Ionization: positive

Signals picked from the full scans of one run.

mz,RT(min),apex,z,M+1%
492.452,15.90,1.3e1,-,-
140.995,15.91,4.6e1,-,-
590.573,15.91,4.6e1,-,-
576.545,15.91,4.0e1,-,-
536.515,15.91,3.4e1,-,-
406.338,15.91,2.8e1,-,-
635.621,15.91,2.6e1,-,-
588.551,15.91,2.4e1,-,-
170.097,15.91,1.3e1,-,-
511.511,15.91,9.1e0,-,-
554.563,15.91,4.2e1,-,-
564.552,15.91,4.2e1,1,54
606.600,15.91,3.9e1,-,-
646.631,15.91,2.7e1,-,-
602.571,15.91,2.5e1,-,-
273.167,15.91,2.2e1,-,-
537.518,15.91,2.1e1,-,-
165.996,15.91,1.6e1,-,-
558.501,15.91,1.5e1,-,-
138.976,15.91,1.4e1,-,-
504.473,15.91,1.4e1,-,-
391.287,15.91,9.1e0,-,-
224.992,15.91,8.1e0,-,-
523.495,15.92,1.7e1,-,-
101.013,15.92,1.6e1,-,-
647.615,15.92,1.4e1,-,-
397.296,15.92,1.1e1,-,-
513.525,15.92,8.1e0,-,-
591.568,15.93,2.0e1,-,-
610.624,15.94,3.3e1,-,-
632.615,15.94,2.7e1,-,-
927.249,15.94,1.3e1,-,-
638.562,15.94,1.1e1,-,-
498.505,15.95,2.4e1,-,-
624.655,15.95,2.3e1,-,-
100.014,15.95,2.1e1,-,-
600.551,15.95,2.0e1,-,-
645.599,15.95,1.6e1,-,-
704.694,15.95,1.3e1,-,-
615.557,15.95,1.3e1,-,-
661.642,15.95,1.2e1,-,-
689.668,15.95,1.0e1,-,-
708.717,15.95,8.6e0,-,-
644.613,15.96,2.4e1,-,-
549.530,15.96,2.0e1,-,-
535.513,15.96,1.9e1,-,-
538.541,15.97,4.5e1,-,-
540.547,15.97,3.5e1,-,-
596.602,15.97,3.2e1,-,-
664.669,15.97,2.3e1,-,-
182.195,15.97,1.8e1,-,-
470.466,15.97,7.1e0,-,-
604.584,15.97,3.9e1,-,-
574.531,15.97,2.8e1,-,-
526.530,15.97,2.2e1,-,-
512.520,15.97,1.9e1,-,-
115.969,15.97,1.7e1,-,-
575.547,15.97,1.6e1,-,-
506.472,15.97,1.6e1,-,-
251.189,15.97,1.4e1,-,-
597.614,15.97,1.1e1,-,-
468.464,15.97,1.0e1,-,-
552.545,15.98,4.7e1,-,-
592.581,15.98,4.4e1,-,-
562.543,15.98,3.6e1,-,-
534.498,15.98,2.1e1,-,-
142.993,15.98,1.7e1,-,-
550.540,15.99,4.1e1,-,-
524.521,15.99,3.4e1,-,-
547.502,15.99,1.5e1,-,-
149.026,15.99,1.0e1,-,-
540.556,16.00,3.7e1,-,-
624.642,16.00,3.5e1,-,-
591.560,16.00,2.8e1,-,-
672.634,16.00,2.0e1,-,-
623.630,16.00,1.8e1,-,-
668.618,16.00,1.7e1,-,-
409.244,16.00,8.1e0,-,-
590.565,16.01,3.4e1,-,-
522.507,16.01,2.8e1,-,-
595.589,16.01,2.5e1,-,-
211.175,16.01,1.0e1,-,-
105.962,16.01,9.1e0,-,-
332.300,16.02,4.3e1,-,-
508.491,16.02,2.0e1,-,-
413.266,16.02,2.0e1,-,-
492.259,16.02,1.8e1,-,-
273.180,16.02,1.5e1,-,-
276.286,16.02,1.4e1,-,-
147.936,16.02,1.1e1,-,-
648.645,16.02,2.8e1,-,-
284.920,16.02,2.3e1,-,-
634.638,16.03,3.4e1,-,-
652.674,16.03,2.8e1,-,-
616.584,16.03,2.8e1,-,-
142.996,16.03,2.4e1,-,-
141.986,16.04,4.5e1,-,-
602.577,16.04,3.5e1,-,-
536.523,16.04,2.9e1,-,-
581.577,16.04,2.7e1,-,-
633.619,16.04,1.5e1,-,-
391.284,16.04,1.1e1,-,-
594.599,16.05,4.7e1,-,-
582.611,16.05,3.5e1,-,-
636.632,16.05,2.9e1,-,-
607.605,16.05,2.3e1,-,-
480.441,16.05,2.2e1,-,-
678.686,16.05,2.0e1,-,-
603.568,16.05,1.9e1,-,-
656.612,16.05,1.9e1,-,-
535.497,16.05,1.5e1,-,-
650.662,16.06,2.4e1,-,-
453.779,16.06,1.8e1,-,-
286.912,16.06,1.6e1,-,-
392.377,16.06,1.0e1,-,-
530.471,16.06,8.6e0,-,-
552.557,16.07,4.7e1,1,30
384.332,16.07,2.8e1,-,-
102.088,16.07,1.0e1,-,-
485.491,16.07,6.1e0,-,-
618.590,16.08,3.8e1,-,-
668.612,16.08,2.0e1,-,-
436.387,16.08,1.7e1,-,-
110.022,16.08,1.2e1,-,-
102.129,16.08,2.6e1,-,-
660.652,16.08,2.4e1,-,-
555.574,16.08,1.3e1,-,-
244.889,16.08,1.2e1,-,-
559.504,16.08,1.2e1,-,-
645.635,16.08,1.0e1,-,-
464.442,16.08,8.1e0,-,-
609.608,16.09,2.4e1,-,-
716.722,16.09,1.2e1,-,-
452.417,16.09,1.0e1,-,-
608.604,16.10,3.7e1,-,-
511.495,16.10,1.7e1,-,-
498.504,16.10,1.6e1,-,-
518.468,16.10,1.2e1,-,-
149.930,16.10,9.1e0,-,-
553.550,16.11,2.6e1,-,-
591.572,16.11,2.4e1,-,-
551.542,16.11,2.4e1,-,-
601.545,16.11,1.5e1,-,-
590.566,16.12,3.7e1,-,-
579.564,16.12,2.5e1,-,-
704.703,16.12,1.4e1,-,-
582.591,16.13,4.1e1,-,-
610.629,16.13,2.8e1,-,-
157.088,16.13,1.7e1,-,-
541.538,16.13,1.1e1,-,-
533.475,16.13,9.1e0,-,-
568.575,16.13,4.2e1,-,-
617.590,16.13,1.4e1,-,-
626.653,16.13,1.1e1,-,-
101.510,16.13,1.0e1,-,-
707.508,16.13,7.3e0,-,-
143.963,16.14,4.2e1,-,-
650.650,16.14,2.8e1,-,-
586.526,16.14,1.5e1,-,-
355.282,16.14,1.1e1,-,-
577.555,16.15,2.1e1,-,-
138.976,16.15,1.3e1,-,-
720.738,16.15,1.1e1,-,-
228.194,16.16,3.6e1,-,-
140.996,16.16,3.2e1,-,-
284.298,16.16,1.3e1,-,-
519.453,16.16,1.0e1,-,-
301.295,16.17,4.1e1,-,-
578.570,16.17,3.8e1,-,-
664.668,16.17,3.0e1,-,-
254.252,16.17,2.1e1,-,-
470.472,16.17,1.1e1,-,-
734.749,16.17,8.8e0,-,-
713.666,16.17,7.9e0,-,-
492.442,16.17,7.5e0,-,-
568.584,16.18,4.0e1,-,-
634.633,16.18,3.7e1,-,-
507.462,16.18,1.4e1,-,-
571.502,16.18,1.2e1,-,-
565.562,16.19,2.3e1,-,-
523.499,16.19,1.6e1,-,-
249.183,16.19,5.4e0,-,-
591.559,16.19,2.3e1,-,-
563.531,16.19,2.2e1,-,-
413.269,16.19,2.1e1,-,-
567.563,16.19,2.0e1,-,-
663.470,16.19,9.1e0,-,-
648.651,16.20,2.9e1,-,-
577.546,16.20,2.4e1,-,-
244.890,16.20,7.1e0,-,-
590.558,16.21,3.2e1,-,-
113.015,16.21,2.3e1,-,-
670.642,16.21,1.2e1,-,-
573.518,16.21,1.2e1,-,-
105.957,16.21,1.2e1,-,-
142.993,16.21,1.2e1,-,-
592.579,16.22,4.1e1,-,-
676.661,16.22,2.0e1,-,-
136.025,16.22,1.5e1,-,-
229.138,16.22,1.2e1,-,-
